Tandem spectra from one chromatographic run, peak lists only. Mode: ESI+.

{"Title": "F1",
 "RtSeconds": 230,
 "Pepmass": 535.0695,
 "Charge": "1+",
 "mz_values": [453.3453],
 "intensity_values": [1000]}

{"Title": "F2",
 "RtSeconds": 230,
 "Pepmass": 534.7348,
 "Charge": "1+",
 "mz_values": [453.3453],
 "intensity_values": [1000]}

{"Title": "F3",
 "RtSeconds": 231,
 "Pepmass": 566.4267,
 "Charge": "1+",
 "mz_values": [561.8760],
 "intensity_values": [1000]}

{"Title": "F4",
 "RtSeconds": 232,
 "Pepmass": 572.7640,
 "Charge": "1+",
 "mz_values": [340.2596,341.2440,547.4318,560.3060],
 "intensity_values": [444,1000,159,116]}

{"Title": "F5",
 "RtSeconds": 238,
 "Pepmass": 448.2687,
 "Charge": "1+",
 "mz_values": [114.0917,448.2688],
 "intensity_values": [212,1000]}

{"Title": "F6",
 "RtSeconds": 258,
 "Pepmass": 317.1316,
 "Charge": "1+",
 "mz_values": [151.0331],
 "intensity_values": [1000]}

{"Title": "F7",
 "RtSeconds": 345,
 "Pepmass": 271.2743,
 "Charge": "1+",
 "mz_values": [240.2331],
 "intensity_values": [1000]}

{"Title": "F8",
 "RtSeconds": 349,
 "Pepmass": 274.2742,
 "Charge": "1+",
 "mz_values": [274.2740],
 "intensity_values": [1000]}

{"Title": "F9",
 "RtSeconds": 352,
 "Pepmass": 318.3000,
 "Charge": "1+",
 "mz_values": [256.2637],
 "intensity_values": [1000]}

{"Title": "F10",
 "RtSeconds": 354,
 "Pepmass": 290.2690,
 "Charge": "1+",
 "mz_values": [242.2480],
 "intensity_values": [1000]}

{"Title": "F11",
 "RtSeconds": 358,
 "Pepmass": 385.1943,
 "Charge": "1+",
 "mz_values": [151.0332],
 "intensity_values": [1000]}

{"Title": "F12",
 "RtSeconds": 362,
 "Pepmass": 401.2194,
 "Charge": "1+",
 "mz_values": [401.2201],
 "intensity_values": [1000]}

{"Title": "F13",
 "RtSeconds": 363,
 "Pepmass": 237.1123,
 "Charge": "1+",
 "mz_values": [209.1171],
 "intensity_values": [1000]}

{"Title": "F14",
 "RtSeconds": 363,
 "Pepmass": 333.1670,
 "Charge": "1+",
 "mz_values": [209.1171],
 "intensity_values": [1000]}

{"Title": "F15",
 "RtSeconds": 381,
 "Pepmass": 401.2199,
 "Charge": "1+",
 "mz_values": [401.2201],
 "intensity_values": [1000]}

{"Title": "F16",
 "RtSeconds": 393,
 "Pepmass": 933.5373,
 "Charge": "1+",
 "mz_values": [187.1525,232.1580,276.1188,385.1404,399.2852,427.2824,445.2894,483.2397,487.2385,489.2550,505.2269,545.2131,729.3474,742.3761,752.3323,911.5456,927.5215,933.5349],
 "intensity_values": [20,19,14,13,263,43,133,291,13,1000,48,16,77,14,12,428,562,163]}

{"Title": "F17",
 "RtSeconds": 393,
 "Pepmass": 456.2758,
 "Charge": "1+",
 "mz_values": [156.0337,206.0859,242.1060,252.0913,353.2031],
 "intensity_values": [848,216,1000,422,157]}

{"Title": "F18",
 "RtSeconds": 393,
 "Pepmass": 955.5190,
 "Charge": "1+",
 "mz_values": [187.1525,232.1580,276.1188,399.2852,427.2824,445.2894,489.2550,505.2269,545.2131,742.3761,911.5456,933.5349,942.4882,943.4896,947.4926,949.5035,950.5054,955.5199],
 "intensity_values": [20,19,14,263,43,133,1000,48,16,14,428,163,25,90,20,164,95,721]}

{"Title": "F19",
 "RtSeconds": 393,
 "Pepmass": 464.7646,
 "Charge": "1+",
 "mz_values": [156.0337,186.1492,206.0859,242.1060,252.0913,270.1020,309.2011,353.2031,369.1698],
 "intensity_values": [830,366,211,979,413,1000,186,153,164]}

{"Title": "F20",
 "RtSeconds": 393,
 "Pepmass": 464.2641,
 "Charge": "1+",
 "mz_values": [156.0337,186.1492,206.0859,242.1060,252.0913,270.1020,309.2011,353.2031,369.1698],
 "intensity_values": [830,366,211,979,413,1000,186,153,164]}

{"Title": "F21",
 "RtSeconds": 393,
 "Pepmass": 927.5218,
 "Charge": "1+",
 "mz_values": [186.1492,214.1454,314.1964,354.1892,399.2852,445.2894,467.2731,467.4713,483.2397,489.2550,499.2098,729.3474,911.5456,927.5215],
 "intensity_values": [36,24,40,45,52,26,1000,11,57,196,11,15,84,110]}

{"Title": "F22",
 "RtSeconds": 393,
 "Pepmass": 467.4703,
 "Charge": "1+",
 "mz_values": [72.0806,156.0337,186.1492,242.1060,254.1371,270.1020,276.1188,353.2031,354.1423,354.1892,354.3619,421.2665],
 "intensity_values": [40,12,94,18,201,19,47,21,14,1000,16,10]}

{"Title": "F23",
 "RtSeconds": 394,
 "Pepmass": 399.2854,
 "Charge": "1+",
 "mz_values": [72.0806,186.1492,254.1371,276.1188,353.2031,354.1423,354.1892,354.3619],
 "intensity_values": [40,94,201,47,21,14,1000,16]}

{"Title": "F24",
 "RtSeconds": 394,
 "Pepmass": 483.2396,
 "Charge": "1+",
 "mz_values": [156.0337,242.1060,254.1371,270.1020,276.1188,353.2031,354.1423,354.1892,354.3619,421.2665,467.2731],
 "intensity_values": [12,18,201,19,47,21,14,1000,16,10,296]}

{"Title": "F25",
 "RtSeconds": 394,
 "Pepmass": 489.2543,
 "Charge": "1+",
 "mz_values": [72.0806,156.0337,186.1492,242.1060,254.1371,270.1020,276.1188,353.2031,354.1423,354.1892,354.3619,421.2665,467.2731,489.2550],
 "intensity_values": [40,12,94,18,201,19,47,21,14,1000,16,10,296,79]}

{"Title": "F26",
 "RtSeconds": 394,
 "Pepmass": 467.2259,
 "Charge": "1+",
 "mz_values": [72.0806,156.0337,186.1492,242.1060,254.1371,270.1020,276.1188,353.2031,354.1423,354.1892,354.3619,421.2665],
 "intensity_values": [40,12,94,18,201,19,47,21,14,1000,16,10]}

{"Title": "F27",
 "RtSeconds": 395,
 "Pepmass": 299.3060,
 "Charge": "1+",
 "mz_values": [282.2796,291.2673],
 "intensity_values": [1000,938]}

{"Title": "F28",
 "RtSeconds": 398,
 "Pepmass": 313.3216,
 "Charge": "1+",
 "mz_values": [302.3041],
 "intensity_values": [1000]}

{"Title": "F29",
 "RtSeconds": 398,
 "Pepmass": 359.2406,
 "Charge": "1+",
 "mz_values": [359.2409],
 "intensity_values": [1000]}

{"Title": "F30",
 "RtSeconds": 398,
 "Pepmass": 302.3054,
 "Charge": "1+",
 "mz_values": [268.2637,302.3041],
 "intensity_values": [1000,53]}

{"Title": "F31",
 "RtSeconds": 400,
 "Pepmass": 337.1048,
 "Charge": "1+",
 "mz_values": [277.2531],
 "intensity_values": [1000]}

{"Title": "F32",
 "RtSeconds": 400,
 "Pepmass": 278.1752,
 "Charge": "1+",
 "mz_values": [162.0552],
 "intensity_values": [1000]}

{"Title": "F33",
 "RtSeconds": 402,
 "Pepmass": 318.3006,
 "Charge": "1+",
 "mz_values": [270.2783],
 "intensity_values": [1000]}

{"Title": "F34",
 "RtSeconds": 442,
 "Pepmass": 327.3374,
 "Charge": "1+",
 "mz_values": [151.0331,310.3108],
 "intensity_values": [1000,650]}

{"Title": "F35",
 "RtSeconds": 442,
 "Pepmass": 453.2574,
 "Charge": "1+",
 "mz_values": [151.0331,310.3108],
 "intensity_values": [1000,650]}

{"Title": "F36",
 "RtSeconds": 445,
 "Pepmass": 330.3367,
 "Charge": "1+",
 "mz_values": [296.2952,330.3376],
 "intensity_values": [1000,33]}

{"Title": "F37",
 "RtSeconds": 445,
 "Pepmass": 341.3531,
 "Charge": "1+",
 "mz_values": [296.2952,330.3376],
 "intensity_values": [1000,33]}

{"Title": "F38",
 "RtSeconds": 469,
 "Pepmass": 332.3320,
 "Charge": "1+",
 "mz_values": [240.2694],
 "intensity_values": [1000]}

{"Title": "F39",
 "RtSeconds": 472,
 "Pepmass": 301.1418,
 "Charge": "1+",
 "mz_values": [301.1420],
 "intensity_values": [1000]}

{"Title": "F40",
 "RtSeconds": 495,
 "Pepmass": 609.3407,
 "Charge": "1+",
 "mz_values": [177.1290,609.3412],
 "intensity_values": [8,1000]}

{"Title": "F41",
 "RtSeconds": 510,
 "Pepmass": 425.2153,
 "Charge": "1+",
 "mz_values": [365.1945],
 "intensity_values": [1000]}

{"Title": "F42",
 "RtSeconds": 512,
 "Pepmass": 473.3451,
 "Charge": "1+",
 "mz_values": [429.3193,473.3458],
 "intensity_values": [997,1000]}

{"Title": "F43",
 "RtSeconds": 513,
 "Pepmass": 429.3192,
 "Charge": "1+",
 "mz_values": [385.2926,429.3193],
 "intensity_values": [419,1000]}

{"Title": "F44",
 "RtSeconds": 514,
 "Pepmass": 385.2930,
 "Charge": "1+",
 "mz_values": [341.2688,385.2926],
 "intensity_values": [95,1000]}

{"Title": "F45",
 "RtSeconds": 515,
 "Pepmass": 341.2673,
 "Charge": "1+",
 "mz_values": [341.2688],
 "intensity_values": [1000]}

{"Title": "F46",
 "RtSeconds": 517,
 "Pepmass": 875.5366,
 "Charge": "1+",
 "mz_values": [825.5617],
 "intensity_values": [1000]}

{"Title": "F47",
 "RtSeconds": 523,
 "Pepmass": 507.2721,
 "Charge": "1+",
 "mz_values": [507.2728],
 "intensity_values": [1000]}

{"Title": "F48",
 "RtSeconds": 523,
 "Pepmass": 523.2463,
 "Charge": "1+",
 "mz_values": [507.2728,523.2449],
 "intensity_values": [1000,39]}

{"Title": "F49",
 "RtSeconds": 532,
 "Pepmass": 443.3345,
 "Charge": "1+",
 "mz_values": [399.3090,443.3346],
 "intensity_values": [208,1000]}

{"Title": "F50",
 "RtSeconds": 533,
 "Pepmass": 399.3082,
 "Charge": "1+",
 "mz_values": [399.3090],
 "intensity_values": [1000]}

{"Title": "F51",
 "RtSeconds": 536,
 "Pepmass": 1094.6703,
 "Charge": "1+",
 "mz_values": [455.2880,497.3583,667.4396,685.4503,919.6140,951.6405,1032.6967,1050.7074,1072.6892,1088.6549,1094.6699],
 "intensity_values": [28,12,19,305,16,22,98,671,1000,11,72]}

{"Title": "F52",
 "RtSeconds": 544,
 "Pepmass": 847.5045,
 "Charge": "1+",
 "mz_values": [779.5158,797.5249,847.5050],
 "intensity_values": [7,36,1000]}

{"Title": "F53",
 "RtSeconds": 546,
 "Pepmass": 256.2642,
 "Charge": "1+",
 "mz_values": [184.8895],
 "intensity_values": [1000]}

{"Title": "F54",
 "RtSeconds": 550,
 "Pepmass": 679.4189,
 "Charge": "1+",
 "mz_values": [267.1238,323.1852,415.1782,471.2390,527.2997,531.4799,545.5009,679.4188],
 "intensity_values": [54,41,43,44,32,60,84,1000]}

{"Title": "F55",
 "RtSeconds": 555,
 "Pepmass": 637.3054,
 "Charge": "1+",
 "mz_values": [233.1551,281.2959,337.0249,337.2365,353.2671,393.0885,461.3036,469.1191,470.1219,522.5974,525.1810,581.2431,586.5365],
 "intensity_values": [65,26,143,83,25,116,47,116,23,49,657,1000,20]}

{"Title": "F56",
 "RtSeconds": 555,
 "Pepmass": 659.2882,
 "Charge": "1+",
 "mz_values": [550.6289,637.3080,659.2883],
 "intensity_values": [66,138,1000]}

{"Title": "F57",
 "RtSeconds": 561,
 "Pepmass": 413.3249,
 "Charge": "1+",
 "mz_values": [149.0242,373.1949,388.8528,413.3247],
 "intensity_values": [517,40,45,1000]}

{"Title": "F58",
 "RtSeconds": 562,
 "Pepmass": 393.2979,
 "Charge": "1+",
 "mz_values": [149.0242,226.9525,388.8528],
 "intensity_values": [1000,396,86]}

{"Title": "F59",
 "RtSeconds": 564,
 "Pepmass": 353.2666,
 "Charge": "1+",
 "mz_values": [295.1954],
 "intensity_values": [1000]}

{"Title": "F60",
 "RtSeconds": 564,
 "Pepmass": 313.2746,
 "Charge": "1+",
 "mz_values": [295.1954],
 "intensity_values": [1000]}

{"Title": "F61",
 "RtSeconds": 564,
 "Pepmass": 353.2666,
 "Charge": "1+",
 "mz_values": [226.9525,295.1956,301.1420,301.2114,308.2968,310.3115,313.2743,325.2095,353.2667],
 "intensity_values": [46,31,32,16,17,33,14,14,1000]}

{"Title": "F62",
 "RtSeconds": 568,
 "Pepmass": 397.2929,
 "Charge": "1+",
 "mz_values": [90.9770,216.9242,283.2631,369.2987,388.8511,397.2927],
 "intensity_values": [628,439,647,257,277,1000]}

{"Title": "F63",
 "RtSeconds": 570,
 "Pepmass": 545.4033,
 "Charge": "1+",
 "mz_values": [287.1970,415.2762,428.4314,430.9144,454.4399,456.8408,485.3536,489.2813,492.4589,545.4030],
 "intensity_values": [53,58,26,64,33,29,51,37,22,1000]}

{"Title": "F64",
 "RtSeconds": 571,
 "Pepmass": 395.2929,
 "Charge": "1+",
 "mz_values": [252.8789],
 "intensity_values": [1000]}

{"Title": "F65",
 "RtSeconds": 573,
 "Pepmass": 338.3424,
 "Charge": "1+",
 "mz_values": [252.8789],
 "intensity_values": [1000]}

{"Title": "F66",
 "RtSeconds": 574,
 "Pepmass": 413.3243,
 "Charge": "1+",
 "mz_values": [226.9532,320.8650,369.2997,413.3251],
 "intensity_values": [143,98,94,1000]}

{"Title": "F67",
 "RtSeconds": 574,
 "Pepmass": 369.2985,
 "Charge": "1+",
 "mz_values": [226.9532,369.2997],
 "intensity_values": [1000,659]}

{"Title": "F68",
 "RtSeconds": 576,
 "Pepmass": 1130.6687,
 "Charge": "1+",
 "mz_values": [838.5557,933.6316,951.6400,1036.7310,1046.7126,1064.7241,1086.7054,1106.6448,1130.6696],
 "intensity_values": [12,18,47,16,86,521,1000,13,150]}

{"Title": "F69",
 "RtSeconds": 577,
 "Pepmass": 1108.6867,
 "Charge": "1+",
 "mz_values": [455.2874,568.3740,610.4430,681.4572,699.4660,723.5299,838.5557,933.6316,951.6400,1030.6422,1036.7310,1046.7126,1064.7241,1073.6913,1086.7054,1106.6448,1108.6869],
 "intensity_values": [24,13,25,23,243,11,12,18,47,29,16,86,521,26,1000,13,195]}

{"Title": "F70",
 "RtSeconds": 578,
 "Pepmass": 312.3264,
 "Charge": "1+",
 "mz_values": [312.3265],
 "intensity_values": [1000]}

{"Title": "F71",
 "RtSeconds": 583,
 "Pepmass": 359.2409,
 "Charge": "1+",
 "mz_values": [359.2442],
 "intensity_values": [1000]}

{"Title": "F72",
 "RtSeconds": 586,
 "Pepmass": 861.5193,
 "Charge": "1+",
 "mz_values": [214.1433,309.2797,385.2712,399.2815,406.3285,612.4266,698.4615,726.4583,765.4957,794.5114,811.5430,839.5401,861.5205],
 "intensity_values": [6,24,10,11,13,6,5,24,7,6,46,10,1000]}

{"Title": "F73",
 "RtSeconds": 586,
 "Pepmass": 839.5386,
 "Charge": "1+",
 "mz_values": [186.1488,214.1433,314.1988,385.2712,399.2815,406.3285,413.2682,579.2861,598.4069,612.4266,659.5664,698.4615,726.4583,740.4794,741.5103,765.4957,794.5114,811.5430],
 "intensity_values": [136,140,129,222,246,285,246,110,409,121,175,109,519,96,108,149,121,1000]}

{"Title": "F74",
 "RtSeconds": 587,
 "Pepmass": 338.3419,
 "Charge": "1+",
 "mz_values": [158.9649],
 "intensity_values": [1000]}

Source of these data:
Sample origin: Bacillus
Acquired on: Waters Vion IMS QTof
Sample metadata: material: fermentation broth supernatant; extract: ethyl acetate; strain: Bacillus phylogenetic group B2; chromatography: Reversed phase; ACQUITY UPLC BEH C18 (50 x 2.1mm,1.7um)
Data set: Metabolomics and Molecular Networking-Guided Screening of Bacillus-Derived Bioactive Compounds Against a Highly Lethal Vibrio Species
Accession: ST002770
